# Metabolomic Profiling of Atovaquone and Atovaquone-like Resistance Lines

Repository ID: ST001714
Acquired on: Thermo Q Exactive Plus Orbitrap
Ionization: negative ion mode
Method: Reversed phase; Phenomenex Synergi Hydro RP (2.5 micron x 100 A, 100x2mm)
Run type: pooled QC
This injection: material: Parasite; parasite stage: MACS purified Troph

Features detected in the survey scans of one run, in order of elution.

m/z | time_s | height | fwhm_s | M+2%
117.929 | 39 | 3.1e5 | 23 | -
236.992 | 45 | 4.5e5 | 4 | 15
359.015 | 46 | 5.5e5 | 4 | 15
187.010 | 46 | 2.4e5 | 5 | 14
176.981 | 46 | 2.4e5 | 4 | 44
379.004 | 46 | 1.5e5 | 3 | -
258.940 | 46 | 1.3e5 | 4 | 14
301.026 | 46 | 3.0e5 | 4 | 24
229.056 | 46 | 1.8e5 | 4 | 12
329.021 | 46 | 1.4e5 | 3 | 28
485.048 | 46 | 1.3e5 | 3 | 40
501.026 | 46 | 1.3e5 | 3 | 30
425.040 | 47 | 2.3e5 | 3 | 25
441.017 | 47 | 1.4e5 | 4 | 15
507.043 | 48 | 2.6e5 | 3 | 20
381.009 | 48 | 1.8e5 | 4 | -
269.013 | 48 | 9.3e4 | 3 | -
523.020 | 48 | 8.8e4 | 2 | -
284.029 | 48 | 2.8e5 | 5 | 12
116.972 | 48 | 1.2e5 | 8 | -
589.046 | 48 | 1.2e5 | 3 | 25
130.944 | 49 | 1.1e5 | 11 | -
529.037 | 49 | 3.7e5 | 5 | 10
611.041 | 49 | 1.9e5 | 5 | -
627.015 | 49 | 1.2e5 | 16 | -
693.044 | 49 | 1.1e5 | 6 | -
140.999 | 50 | 1.3e5 | 5 | -
140.999 | 50 | 1.1e5 | 6 | -
141.033 | 53 | 1.9e5 | 7 | -
203.023 | 53 | 1.5e5 | 12 | -
141.027 | 53 | 1.2e5 | 4 | -
478.982 | 58 | 1.2e5 | 15 | -
141.028 | 58 | 9.8e4 | 6 | -
463.008 | 59 | 4.0e5 | 17 | 23
141.034 | 59 | 2.3e5 | 9 | -
545.011 | 59 | 1.6e5 | 17 | -
141.005 | 59 | 1.5e5 | 6 | -
381.005 | 61 | 3.2e5 | 16 | 28
141.000 | 61 | 2.4e5 | 10 | -
140.995 | 61 | 9.0e4 | 5 | -
141.000 | 62 | 2.2e5 | 6 | -
141.037 | 62 | 9.8e4 | 3 | -
140.995 | 62 | 9.4e4 | 5 | -
405.004 | 64 | 1.5e5 | 9 | -
185.022 | 64 | 9.3e4 | 15 | -
127.001 | 65 | 5.0e5 | 18 | -
145.098 | 65 | 4.9e5 | 24 | -
225.024 | 65 | 2.7e5 | 14 | -
240.992 | 65 | 2.5e5 | 12 | -
251.051 | 65 | 2.3e5 | 23 | -
141.029 | 65 | 2.2e5 | 6 | -
141.004 | 65 | 2.0e5 | 3 | -
323.001 | 65 | 1.5e5 | 8 | -
140.999 | 65 | 3.5e5 | 2 | -
391.107 | 65 | 1.7e5 | 10 | -
337.974 | 65 | 1.1e5 | 13 | -
415.057 | 65 | 9.6e4 | 17 | -
473.110 | 65 | 9.6e4 | 13 | -
141.033 | 66 | 3.1e5 | 6 | -
682.955 | 66 | 1.3e5 | 7 | -
772.014 | 66 | 1.1e5 | 6 | -
778.934 | 66 | 9.7e4 | 8 | -
764.958 | 66 | 9.6e4 | 8 | -
140.997 | 66 | 8.8e4 | 3 | -
227.101 | 67 | 6.4e5 | 9 | -
797.041 | 67 | 3.4e5 | 19 | -
434.948 | 67 | 2.1e5 | 8 | -
291.007 | 67 | 2.1e5 | 23 | -
309.104 | 67 | 1.5e5 | 15 | -
780.001 | 67 | 1.4e5 | 7 | -
696.931 | 67 | 9.9e4 | 8 | 40
127.001 | 67 | 5.3e5 | 6 | -
680.957 | 67 | 5.0e5 | 9 | -
598.954 | 67 | 4.7e5 | 8 | 22
762.960 | 67 | 4.0e5 | 9 | -
516.950 | 67 | 3.5e5 | 6 | 23
338.969 | 67 | 2.1e5 | 10 | -
254.968 | 67 | 2.1e5 | 10 | -
333.054 | 67 | 1.6e5 | 23 | -
787.988 | 67 | 8.9e4 | 6 | -
373.010 | 68 | 1.4e5 | 14 | -
236.065 | 69 | 6.2e5 | 4 | -
446.042 | 69 | 1.5e5 | 4 | -
209.004 | 69 | 1.5e5 | 24 | -
528.045 | 69 | 1.4e5 | 3 | -
610.048 | 69 | 1.1e5 | 3 | -
594.074 | 69 | 1.0e5 | 3 | -
200.033 | 69 | 8.9e4 | 4 | -
102.056 | 69 | 5.3e5 | 5 | -
266.062 | 69 | 3.8e5 | 5 | -
348.065 | 69 | 3.3e5 | 4 | -
250.166 | 69 | 2.5e5 | 5 | -
255.107 | 69 | 2.5e5 | 5 | -
430.068 | 69 | 2.2e5 | 4 | -
364.039 | 69 | 2.0e5 | 3 | -
512.071 | 69 | 1.4e5 | 4 | -
318.068 | 69 | 1.1e5 | 5 | -
141.047 | 69 | 1.1e5 | 4 | -
337.110 | 69 | 9.8e4 | 5 | -
201.025 | 69 | 9.7e4 | 4 | -
